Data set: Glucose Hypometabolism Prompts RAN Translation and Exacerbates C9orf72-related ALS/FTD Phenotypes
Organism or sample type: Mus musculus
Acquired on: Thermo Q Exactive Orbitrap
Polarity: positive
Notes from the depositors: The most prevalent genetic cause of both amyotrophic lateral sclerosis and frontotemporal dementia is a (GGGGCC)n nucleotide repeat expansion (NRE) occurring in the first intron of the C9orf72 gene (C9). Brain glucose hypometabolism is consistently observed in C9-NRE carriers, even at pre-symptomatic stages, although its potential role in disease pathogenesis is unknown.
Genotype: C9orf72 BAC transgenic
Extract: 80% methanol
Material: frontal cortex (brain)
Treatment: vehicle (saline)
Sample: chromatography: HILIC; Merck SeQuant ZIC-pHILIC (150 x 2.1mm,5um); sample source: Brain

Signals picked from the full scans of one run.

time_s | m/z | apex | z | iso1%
892 | 133.075 | 2.4e4 | - | -
892 | 828.087 | 2.3e4 | - | -
892 | 382.050 | 2.0e4 | - | -
892 | 178.086 | 2.0e4 | - | -
893 | 191.076 | 1.3e5 | - | -
893 | 169.094 | 1.2e5 | - | -
893 | 140.070 | 3.8e4 | - | -
893 | 158.165 | 2.0e4 | - | -
894 | 358.199 | 3.6e5 | 1 | 13
894 | 129.102 | 1.8e5 | - | -
894 | 84.081 | 1.3e5 | - | -
894 | 136.086 | 3.2e4 | - | -
894 | 212.105 | 3.0e4 | - | -
894 | 363.045 | 2.3e4 | - | -
894 | 291.112 | 2.1e4 | - | -
897 | 316.050 | 4.7e4 | - | -
897 | 112.075 | 4.2e4 | - | -
897 | 200.022 | 3.1e4 | - | -
897 | 182.031 | 2.1e4 | - | -
898 | 140.001 | 3.0e4 | - | -
899 | 236.997 | 1.5e5 | - | -
899 | 137.059 | 2.3e4 | - | -
899 | 252.971 | 2.1e4 | - | -
902 | 306.074 | 7.3e4 | - | -
902 | 405.198 | 3.3e4 | - | -
903 | 215.015 | 2.0e5 | - | -
903 | 235.080 | 3.1e4 | - | -
904 | 261.120 | 3.2e4 | - | -
906 | 290.268 | 4.3e4 | - | -
907 | 126.066 | 5.0e4 | - | -
907 | 163.127 | 3.9e4 | - | -
907 | 229.031 | 2.7e4 | - | -
908 | 128.070 | 1.6e5 | - | -
908 | 828.087 | 2.0e4 | - | -
910 | 446.082 | 8.5e4 | - | -
910 | 378.113 | 2.0e4 | - | -
910 | 129.146 | 1.9e4 | - | -
912 | 163.125 | 4.4e4 | - | -
912 | 150.091 | 3.1e4 | - | -
912 | 108.044 | 2.3e4 | - | -
913 | 168.076 | 2.4e4 | - | -
913 | 542.056 | 2.3e4 | - | -
915 | 486.061 | 1.3e5 | 1 | 17
916 | 508.044 | 3.5e4 | - | -
916 | 166.049 | 2.8e4 | - | -
916 | 187.180 | 2.7e4 | - | -
917 | 131.081 | 9.1e4 | - | -
917 | 113.107 | 5.5e4 | - | -
917 | 172.133 | 4.9e4 | - | -
917 | 94.065 | 3.1e4 | - | -
917 | 173.128 | 2.0e4 | - | -
919 | 175.126 | 3.2e5 | - | -
919 | 175.110 | 2.6e5 | - | -
919 | 386.205 | 1.2e5 | - | -
919 | 175.107 | 1.2e5 | - | -
919 | 163.139 | 4.5e4 | - | -
919 | 126.102 | 3.4e4 | - | -
919 | 149.059 | 2.4e4 | - | -
919 | 149.023 | 2.2e4 | - | -
919 | 214.144 | 2.2e4 | - | -
919 | 193.097 | 2.1e4 | - | -
919 | 168.101 | 2.0e4 | - | -
919 | 184.133 | 1.9e4 | - | -
920 | 640.043 | 5.1e4 | - | -
920 | 74.071 | 4.1e4 | - | -
920 | 165.136 | 3.5e4 | - | -
920 | 145.122 | 2.5e4 | - | -
921 | 163.125 | 3.3e4 | - | -
921 | 117.077 | 2.5e4 | - | -
921 | 159.095 | 2.4e4 | - | -
921 | 237.195 | 2.2e4 | - | -
921 | 118.122 | 2.0e4 | - | -
921 | 175.057 | 2.0e4 | - | -
922 | 70.065 | 4.3e4 | - | -
922 | 175.105 | 3.7e4 | - | -
924 | 219.082 | 7.4e4 | - | -
924 | 157.108 | 3.2e4 | - | -
924 | 355.085 | 2.6e4 | - | -
924 | 709.788 | 2.5e4 | - | -
924 | 227.138 | 2.0e4 | - | -
925 | 130.097 | 2.3e5 | - | -
925 | 152.070 | 1.0e5 | - | -
925 | 828.086 | 2.4e4 | - | -
925 | 295.076 | 2.3e4 | - | -
925 | 167.117 | 2.0e4 | - | -
925 | 201.123 | 1.9e4 | - | -
926 | 158.092 | 2.9e5 | - | -
926 | 197.100 | 2.3e5 | 1 | 8
926 | 260.171 | 1.4e5 | - | -
926 | 114.102 | 2.6e4 | - | -
927 | 340.018 | 3.3e5 | 1 | 7
927 | 322.991 | 6.6e4 | - | -
927 | 188.091 | 2.1e4 | - | -
929 | 344.973 | 6.0e4 | - | -
929 | 175.131 | 5.8e4 | - | -
929 | 253.095 | 3.1e4 | - | -
929 | 174.148 | 2.3e4 | - | -
929 | 370.981 | 2.2e4 | - | -
930 | 175.125 | 2.1e5 | - | -
930 | 175.096 | 3.7e4 | - | -
930 | 133.075 | 2.1e4 | - | -
930 | 179.081 | 2.0e4 | - | -
930 | 187.096 | 2.0e4 | - | -
931 | 181.162 | 1.4e5 | - | -
931 | 130.589 | 1.4e5 | - | -
931 | 122.076 | 1.0e5 | - | -
931 | 175.141 | 3.6e4 | - | -
931 | 161.070 | 3.5e4 | - | -
931 | 175.092 | 2.7e4 | - | -
931 | 244.190 | 2.0e4 | - | -
931 | 117.074 | 2.0e4 | - | -
933 | 232.169 | 2.0e4 | - | -
934 | 341.002 | 4.9e4 | - | -
934 | 358.028 | 3.0e4 | - | -
934 | 111.091 | 2.6e4 | - | -
934 | 218.211 | 2.1e4 | - | -
935 | 329.004 | 4.5e4 | - | -
937 | 189.134 | 1.9e5 | 1 | 6
938 | 163.086 | 2.1e4 | - | -
938 | 182.138 | 1.9e4 | - | -
940 | 163.139 | 4.1e4 | - | -
942 | 523.996 | 5.5e4 | - | -
946 | 710.075 | 3.3e4 | - | -
947 | 163.125 | 4.4e4 | - | -
947 | 432.886 | 2.0e4 | - | -
948 | 406.144 | 8.1e4 | - | -
948 | 169.097 | 4.9e4 | - | -
948 | 257.098 | 4.3e4 | - | -
948 | 173.103 | 3.8e4 | - | -
948 | 133.076 | 2.4e4 | - | -
950 | 150.054 | 9.4e4 | - | -
950 | 114.055 | 7.0e4 | - | -
950 | 400.886 | 2.6e4 | - | -
950 | 215.015 | 2.4e4 | - | -
951 | 125.090 | 2.0e4 | - | -
952 | 598.066 | 5.9e4 | - | -
952 | 220.925 | 5.0e4 | - | -
954 | 170.117 | 2.1e4 | - | -
955 | 172.096 | 3.7e4 | - | -
956 | 127.097 | 5.4e4 | - | -
956 | 163.127 | 4.5e4 | - | -
956 | 181.096 | 2.9e4 | - | -
956 | 392.128 | 2.0e4 | - | -
962 | 131.089 | 1.9e4 | - | -
966 | 96.063 | 2.0e4 | - | -
967 | 116.081 | 4.2e4 | - | -
970 | 131.117 | 3.1e4 | - | -
971 | 151.096 | 2.8e5 | 1 | 8
971 | 709.789 | 2.0e4 | - | -
974 | 173.078 | 3.2e4 | - | -
975 | 234.133 | 2.5e4 | - | -
979 | 188.175 | 5.5e4 | - | -
980 | 222.004 | 2.7e4 | - | -
983 | 88.112 | 5.9e4 | - | -
983 | 97.076 | 5.0e4 | - | -
983 | 158.164 | 2.1e4 | - | -
985 | 262.906 | 2.2e4 | - | -
986 | 242.906 | 2.4e4 | - | -
987 | 123.091 | 3.9e4 | - | -
987 | 106.045 | 3.3e4 | - | -
989 | 146.165 | 1.3e5 | - | -
989 | 92.070 | 3.8e4 | - | -
989 | 98.071 | 2.0e4 | - | -
990 | 128.081 | 7.9e4 | - | -
991 | 186.995 | 4.0e4 | - | -
993 | 90.091 | 1.3e5 | - | -
995 | 135.055 | 4.5e4 | - | -
997 | 454.867 | 2.6e4 | - | -
998 | 104.992 | 8.0e4 | - | -
1001 | 164.929 | 9.8e4 | - | -
1001 | 226.987 | 2.3e4 | - | -
1004 | 144.927 | 6.4e4 | - | -
1004 | 100.112 | 6.1e4 | - | -
1006 | 405.198 | 7.5e4 | - | -
1008 | 198.123 | 2.5e4 | - | -
1016 | 113.090 | 4.1e4 | - | -
1016 | 200.164 | 1.9e4 | - | -
1017 | 96.044 | 1.1e5 | - | -
1018 | 210.956 | 2.7e4 | - | -
1018 | 133.076 | 2.6e4 | - | -
1020 | 163.139 | 4.2e4 | - | -
1021 | 185.049 | 3.0e4 | - | -
1024 | 109.076 | 5.6e4 | - | -
1028 | 74.060 | 2.1e5 | - | -
1028 | 163.140 | 4.5e4 | - | -
1028 | 153.065 | 3.7e4 | - | -
1028 | 366.039 | 3.0e4 | - | -
1028 | 211.096 | 2.7e4 | - | -
1028 | 388.021 | 1.9e4 | - | -
1029 | 322.075 | 2.8e5 | 1 | 12
1029 | 344.057 | 1.4e5 | 1 | 11
1029 | 261.120 | 7.6e4 | - | -
1029 | 250.050 | 7.2e4 | - | -
1029 | 153.102 | 3.4e4 | - | -
1029 | 555.145 | 2.5e4 | - | -
1031 | 257.098 | 3.6e4 | - | -
1031 | 106.971 | 2.6e4 | - | -
1032 | 240.010 | 9.5e4 | - | -
1032 | 339.969 | 3.7e4 | - | -
1033 | 203.060 | 1.4e5 | - | -
